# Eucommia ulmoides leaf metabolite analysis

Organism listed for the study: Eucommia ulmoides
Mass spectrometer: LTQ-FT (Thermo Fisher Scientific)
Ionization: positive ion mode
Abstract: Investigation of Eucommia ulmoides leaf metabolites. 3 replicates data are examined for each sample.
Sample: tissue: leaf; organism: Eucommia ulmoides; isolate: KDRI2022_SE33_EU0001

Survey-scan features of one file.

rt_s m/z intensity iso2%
2908 841.426 2.4e4 -
2908 559.400 2.0e4 -
2908 721.453 1.8e4 -
2911 774.501 6.5e4 -
2911 836.517 3.7e4 -
2913 787.500 2.7e4 -
2913 769.490 1.8e4 -
2913 840.572 1.4e4 -
2915 840.532 4.1e4 -
2915 840.501 4.0e4 10
2915 845.455 3.1e4 9
2915 845.487 3.1e4 -
2915 859.434 2.9e4 -
2915 689.426 1.3e4 -
2915 854.479 1.2e4 -
2917 854.528 4.7e4 17
2917 859.466 2.3e4 -
2917 854.510 1.4e4 -
2920 309.999 2.2e4 -
2922 745.415 4.9e4 -
2922 779.441 2.0e4 -
2924 779.416 1.8e4 10
2931 841.455 2.5e4 -
2933 829.463 5.0e4 9
2933 829.492 4.4e4 11
2933 740.459 3.0e4 11
2933 824.508 2.6e4 -
2933 841.426 2.5e4 -
2933 836.518 2.4e4 -
2933 824.537 2.2e4 8
2933 746.418 2.2e4 -
2933 414.742 1.4e4 -
2933 771.465 1.3e4 15
2935 609.452 6.4e4 8
2935 1125.686 5.8e4 -
2935 235.181 4.4e4 -
2935 308.001 3.2e4 79
2935 380.033 1.4e4 -
2940 1007.557 6.9e4 20
2940 1002.602 6.8e4 21
2940 235.181 4.7e4 -
2940 857.468 2.8e4 -
2940 235.177 2.2e4 -
2942 795.452 2.6e4 -
2942 1123.724 1.3e4 21
2948 843.470 7.2e4 -
2948 838.485 3.4e4 12
2948 838.515 3.1e4 15
2948 421.731 2.6e4 -
2950 235.181 3.7e4 -
2950 982.633 1.8e4 18
2950 843.512 1.8e4 -
2950 859.462 1.6e4 15
2950 803.495 1.4e4 10
2952 988.594 1.2e4 -
2954 308.002 2.8e4 -
2957 378.035 4.1e4 -
2957 1124.649 1.8e4 -
2959 691.404 4.0e4 -
2959 791.457 2.7e4 14
2959 686.448 1.5e4 -
2959 951.570 1.3e4 17
2959 786.501 1.3e4 -
2962 235.181 4.4e4 -
2962 991.496 1.6e4 15
2962 986.542 1.6e4 23
2962 914.570 1.5e4 -
2964 861.499 1.7e4 -
2964 986.581 1.5e4 -
2970 376.038 4.9e4 -
2972 827.447 6.2e4 14
2972 787.500 3.3e4 17
2972 625.447 2.9e4 -
2972 841.426 2.7e4 13
2972 308.001 2.7e4 -
2972 822.493 2.6e4 11
2972 836.517 2.6e4 -
2974 827.477 5.7e4 16
2974 841.455 3.1e4 -
2974 822.521 2.7e4 14
2981 754.437 1.6e4 13
2983 815.493 1.3e4 -
2986 511.209 2.8e4 -
2986 754.461 1.5e4 -
2986 527.183 1.5e4 -
2988 759.392 2.8e4 12
2988 759.416 2.7e4 9
2990 845.504 1.4e4 -
2990 380.032 1.4e4 -
2992 1123.647 2.6e4 -
2994 235.181 4.9e4 -
2994 235.177 2.2e4 -
2994 621.271 1.7e4 -
2994 643.253 1.2e4 -
2997 613.372 1.8e4 -
3005 308.000 6.1e4 20
3007 540.613 2.5e4 -
3007 307.994 2.3e4 81
3007 307.998 1.6e4 -
3007 235.181 1.4e4 -
3009 311.995 2.5e4 12
3012 811.922 3.0e4 -
3012 625.277 1.9e4 -
3012 810.942 1.4e4 -
3015 611.288 4.2e4 -
3020 397.213 1.3e4 -
3036 397.214 1.9e4 -
3041 397.212 1.6e4 -
3062 829.391 1.8e4 -
3083 397.213 2.1e4 -
3093 610.260 4.6e4 -
3093 610.275 3.4e4 -
3102 607.267 3.1e4 -
3105 810.373 6.4e4 -
3105 305.136 1.4e4 -
3107 1101.699 6.0e4 -
3107 821.409 3.3e4 -
3107 810.440 1.5e4 -
3171 1103.706 1.6e4 -
3196 810.401 1.5e4 -
3196 810.373 1.5e4 -
3202 810.417 6.3e4 -
3228 810.418 1.7e4 -
3325 810.417 3.6e4 -
3325 810.402 1.5e4 -
3325 609.257 1.4e4 6
